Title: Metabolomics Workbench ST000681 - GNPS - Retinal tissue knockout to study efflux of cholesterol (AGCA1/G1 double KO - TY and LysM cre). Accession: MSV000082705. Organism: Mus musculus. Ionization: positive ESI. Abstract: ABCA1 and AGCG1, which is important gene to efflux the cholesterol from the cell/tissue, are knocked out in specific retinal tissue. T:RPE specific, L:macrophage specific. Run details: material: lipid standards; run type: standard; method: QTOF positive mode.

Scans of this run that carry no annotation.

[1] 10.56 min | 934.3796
• [610.8748,2.2]
• [611.8793,27.3]
• [612.8854,24.5]
• [613.8919,23.3]
• [614.8959,2.4]
• [628.9125,3.2]
• [629.9194,28.5]
• [630.9297,2.2]
• [824.7746,4.5]
• [916.3341,100.0]
• [934.3797,79.0]

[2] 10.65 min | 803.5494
• [413.2656,100.0]
• [449.3389,26.1]
• [743.4601,6.1]
• [803.5427,34.5]

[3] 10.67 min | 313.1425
• [91.0551,27.0]
• [149.0227,100.0]
• [205.0849,23.7]
• [226.9853,3.7]
• [296.1946,2.9]

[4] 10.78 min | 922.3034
• [612.8847,3.9]
• [613.8925,34.2]
• [614.8997,2.8]
• [918.3453,68.6]
• [922.3035,100.0]

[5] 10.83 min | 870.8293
• [579.5316,2.3]
• [580.5377,13.2]
• [581.5405,33.8]
• [582.5441,45.6]
• [583.5467,28.9]
• [870.8293,100.0]

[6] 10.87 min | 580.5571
• [253.2531,8.6]
• [254.2533,2.6]
• [301.1404,100.0]
• [302.1446,35.4]
• [577.6951,3.2]

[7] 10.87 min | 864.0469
• [301.1411,15.2]
• [302.1427,9.4]
• [579.5345,68.4]
• [580.5364,100.0]

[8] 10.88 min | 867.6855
• [253.2518,5.4]
• [254.2552,2.8]
• [327.2883,2.1]
• [578.6916,4.3]
• [579.5316,100.0]
• [580.5355,97.9]
• [581.5305,2.2]
• [581.9242,6.3]
• [582.1151,7.1]
• [582.2993,4.9]
• [582.4800,4.5]
• [865.0525,5.5]

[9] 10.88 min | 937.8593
• [88.1128,31.5]
• [89.0717,4.2]
• [89.1158,3.3]
• [579.5326,54.0]
• [580.5375,100.0]
• [871.7703,12.0]
• [872.7755,16.3]
• [930.7307,25.9]

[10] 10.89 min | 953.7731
• [579.5365,4.7]
• [580.5396,4.3]
• [871.7701,100.0]
• [872.7702,2.0]
• [930.7356,2.3]
• [937.8901,59.7]
• [950.7356,6.8]
• [950.9080,34.4]
• [953.7739,73.8]

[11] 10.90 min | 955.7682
• [871.7702,100.0]
• [872.7796,2.5]
• [873.7754,12.3]
• [911.7643,3.6]
• [937.8915,21.3]
• [950.9076,14.0]
• [953.7737,60.6]
• [955.7775,11.3]

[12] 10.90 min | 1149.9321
• [301.1396,3.9]
• [871.7712,100.0]
• [872.7706,3.5]
• [873.7750,9.0]
• [937.8900,3.7]
• [950.9064,3.0]
• [953.7709,12.8]
• [955.7797,5.3]
• [1149.9249,32.4]

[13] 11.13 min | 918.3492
• [369.3505,100.0]
• [612.8828,3.5]
• [613.8900,32.2]
• [614.8964,2.1]
• [656.4946,2.2]
• [656.6288,14.1]
• [918.3445,55.8]

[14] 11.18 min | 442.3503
• [59.0511,7.4]
• [117.0910,3.5]
• [175.1321,14.2]
• [233.1740,8.4]
• [251.1842,2.8]
• [291.2159,2.9]
• [357.1461,2.4]
• [425.3080,100.0]

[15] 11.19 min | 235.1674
• [57.0719,15.3]
• [101.0624,2.5]
• [118.1241,2.1]
• [123.0426,2.7]
• [129.0645,2.5]
• [133.9729,1.8]
• [150.9732,1.6]
• [151.9818,1.6]
• [169.9883,2.8]
• [174.0767,2.1]
• [179.1066,22.7]
• [192.9977,1.5]
• [218.1189,3.1]
• [235.1691,100.0]

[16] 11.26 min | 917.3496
• [611.8788,2.7]
• [612.8838,39.7]
• [613.8893,21.8]
• [614.8914,1.8]
• [917.3392,100.0]

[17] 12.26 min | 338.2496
• [59.0628,100.0]
• [60.0649,15.7]
• [60.0829,21.4]
• [87.0442,2.9]
• [88.1123,4.4]
• [101.0601,15.1]
• [149.0235,5.1]
• [159.0652,3.4]
• [187.0965,2.6]
• [279.1599,2.9]
• [293.1969,7.5]
• [303.1806,4.8]
• [321.1919,20.3]
• [321.3114,3.6]

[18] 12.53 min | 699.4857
• [253.2488,1.0]
• [579.5383,20.9]
• [601.5169,27.1]
• [699.4926,100.0]

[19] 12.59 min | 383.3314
• [81.0726,1.5]
• [97.0686,1.9]
• [133.1022,1.5]
• [135.1118,2.4]
• [149.0233,57.0]
• [157.1002,3.7]
• [181.0474,1.2]
• [201.1297,2.6]
• [205.0862,9.1]
• [219.0553,2.2]
• [279.0948,5.8]
• [279.1631,7.8]
• [301.1412,21.5]
• [383.3297,100.0]

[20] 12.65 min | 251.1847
• [59.0511,23.9]
• [121.0276,9.4]
• [149.0230,100.0]
• [167.0320,2.7]
• [175.1284,2.1]
• [177.0553,9.9]
• [251.1869,52.2]

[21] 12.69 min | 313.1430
• [91.0549,21.9]
• [121.0250,4.7]
• [149.0209,100.0]
• [205.0894,12.2]
• [212.1038,3.1]
• [277.2098,2.4]
• [309.2095,7.8]
• [309.2295,10.3]
• [313.1420,11.3]

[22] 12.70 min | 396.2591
• [101.0606,21.2]
• [149.0227,100.0]
• [159.0673,22.3]
• [159.0994,14.6]
• [187.0918,9.5]
• [205.0899,17.0]
• [313.1467,12.3]
• [313.1541,14.3]
• [313.2269,12.3]
• [313.2733,21.5]
• [313.3275,10.2]
• [379.2296,12.4]
• [379.2662,18.0]
• [396.2618,11.5]

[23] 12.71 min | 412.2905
• [59.0510,28.7]
• [149.0255,15.7]
• [175.1328,17.5]
• [203.1326,9.7]
• [233.1736,10.4]
• [279.1776,11.3]
• [313.2188,12.0]
• [351.2321,22.9]
• [367.2696,10.4]
• [395.2613,72.9]
• [396.2102,13.5]
• [396.2568,100.0]
• [396.2891,13.5]
• [396.3156,13.5]

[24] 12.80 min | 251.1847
• [59.0527,14.3]
• [121.0274,3.6]
• [134.0710,2.9]
• [149.0228,100.0]
• [163.0460,3.2]
• [177.0560,2.2]
• [205.0859,4.8]
• [251.1857,23.0]

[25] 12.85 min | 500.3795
• [59.0525,7.6]
• [117.0912,3.9]
• [175.1331,25.5]
• [233.1739,14.2]
• [251.1786,3.4]
• [291.2189,3.8]
• [309.2296,2.1]
• [365.3110,2.0]
• [383.3298,100.0]
• [425.3091,63.0]
• [442.2757,3.6]
• [442.3347,44.0]
• [483.3510,42.6]
• [500.3750,70.7]

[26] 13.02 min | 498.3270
• [59.0520,3.1]
• [87.0459,3.7]
• [115.0734,2.8]
• [175.1324,12.7]
• [203.1275,8.4]
• [233.1716,7.0]
• [251.1828,2.9]
• [289.2012,3.1]
• [291.2103,3.9]
• [349.2519,3.0]
• [425.3115,66.7]
• [442.2829,3.7]
• [442.3379,55.2]
• [498.3338,100.0]

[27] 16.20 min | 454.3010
• [59.0523,18.7]
• [101.0569,21.0]
• [159.0600,8.8]
• [175.1333,100.0]
• [229.1503,21.1]
• [233.1785,23.9]
• [251.1997,11.0]
• [382.2452,27.2]
• [412.2881,21.2]
• [425.2997,71.8]
• [425.3131,21.5]
• [425.3261,14.4]
• [442.3425,87.8]
• [454.2958,18.5]

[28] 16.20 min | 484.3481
• [101.0602,25.5]
• [175.1322,17.3]
• [233.1692,44.8]
• [382.2673,25.5]
• [395.2659,32.4]
• [409.2667,26.4]
• [412.2889,19.9]
• [425.3077,100.0]
• [425.3278,52.4]
• [442.3278,20.6]
• [442.3552,41.2]
• [453.2897,13.9]
• [454.3011,48.7]
• [470.3352,28.3]

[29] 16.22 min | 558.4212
• [59.0522,26.0]
• [175.1293,67.2]
• [233.1742,27.4]
• [425.3103,40.9]
• [442.3316,21.7]
• [454.3043,23.6]
• [470.3307,48.0]
• [483.3554,65.4]
• [500.3677,52.1]
• [500.3931,35.9]
• [511.3572,35.4]
• [528.3668,100.0]
• [541.3890,31.1]
• [558.4250,55.9]

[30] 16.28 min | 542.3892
• [101.0608,7.5]
• [175.1342,7.0]
• [203.1305,11.4]
• [217.1467,10.1]
• [231.1555,10.7]
• [233.1741,13.1]
• [275.2042,9.5]
• [440.2754,22.2]
• [440.3138,63.7]
• [498.3124,52.1]
• [498.3382,92.3]
• [498.3716,21.7]
• [525.3420,26.2]
• [542.3835,100.0]

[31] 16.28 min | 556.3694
• [59.0495,3.5]
• [175.1308,8.2]
• [203.1264,9.8]
• [217.1455,5.9]
• [231.1564,6.7]
• [440.2766,15.5]
• [440.2957,6.1]
• [440.3179,8.2]
• [498.3286,34.5]
• [498.3593,20.7]
• [525.3363,3.9]
• [525.3568,22.0]
• [542.3834,100.0]
• [556.3775,46.1]

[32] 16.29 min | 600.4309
• [101.0620,6.3]
• [203.1300,7.3]
• [217.1460,6.6]
• [440.2821,13.2]
• [440.3168,11.6]
• [481.2948,11.2]
• [498.2979,7.1]
• [498.3358,28.9]
• [525.3689,21.4]
• [542.3788,74.0]
• [542.4207,13.4]
• [556.3670,100.0]
• [556.4171,13.0]
• [600.4235,35.5]

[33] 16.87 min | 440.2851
• [59.0521,19.4]
• [87.0454,19.3]
• [173.1153,17.5]
• [175.1328,14.8]
• [191.1263,14.0]
• [203.1259,20.4]
• [217.1419,14.9]
• [231.1578,31.4]
• [261.1726,12.9]
• [365.2159,14.1]
• [382.2364,40.8]
• [382.2781,78.7]
• [423.2679,16.9]
• [440.2800,100.0]

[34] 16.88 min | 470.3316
• [59.0515,9.1]
• [87.0462,5.2]
• [117.0908,4.7]
• [175.1334,14.5]
• [203.1225,4.8]
• [231.1607,4.7]
• [233.1766,8.8]
• [289.2049,6.2]
• [382.2365,7.8]
• [382.2735,10.4]
• [440.2326,7.5]
• [440.2916,100.0]
• [453.3033,36.0]
• [470.3327,57.4]

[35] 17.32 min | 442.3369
• [59.0507,28.0]
• [117.0903,9.5]
• [149.0304,2.8]
• [157.1215,2.6]
• [175.1355,22.8]
• [233.1712,13.9]
• [251.1861,3.0]
• [347.2554,4.1]
• [412.2954,4.4]
• [425.3085,100.0]
• [440.2751,10.1]
• [440.3009,17.6]
• [440.3291,10.7]
• [442.3386,48.1]

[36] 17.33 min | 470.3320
• [59.0527,10.4]
• [87.0429,5.6]
• [149.0214,4.3]
• [175.1321,36.8]
• [203.1250,8.4]
• [233.1751,19.3]
• [251.1946,5.0]
• [309.2315,7.9]
• [425.3115,100.0]
• [440.2869,26.4]
• [440.3195,7.4]
• [442.3330,87.3]
• [453.2971,11.9]
• [470.3307,26.9]

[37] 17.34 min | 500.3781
• [59.0499,30.8]
• [175.1336,46.0]
• [233.1756,26.1]
• [357.1485,15.0]
• [425.3036,100.0]
• [440.2866,21.3]
• [440.3142,18.6]
• [442.3362,48.4]
• [453.2948,28.6]
• [470.3450,59.8]
• [483.3562,58.3]
• [484.2859,25.3]
• [484.3335,16.5]
• [500.3779,66.9]

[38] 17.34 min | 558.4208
• [233.1751,34.0]
• [291.2130,33.6]
• [309.2276,19.6]
• [425.3121,91.2]
• [442.3479,46.8]
• [453.2998,40.0]
• [470.3340,20.0]
• [483.3543,100.0]
• [484.3354,23.8]
• [484.3544,18.9]
• [500.3427,27.8]
• [500.3676,72.6]
• [500.3936,40.6]
• [558.4212,52.2]

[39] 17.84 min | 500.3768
• [59.0525,11.1]
• [175.1303,16.2]
• [211.1451,2.4]
• [233.1720,12.6]
• [355.0765,2.4]
• [367.2724,26.0]
• [383.3283,100.0]
• [384.2254,2.3]
• [384.3310,83.3]
• [425.3124,31.7]
• [442.3253,4.6]
• [442.3521,2.7]
• [483.3556,23.7]
• [500.3736,40.4]
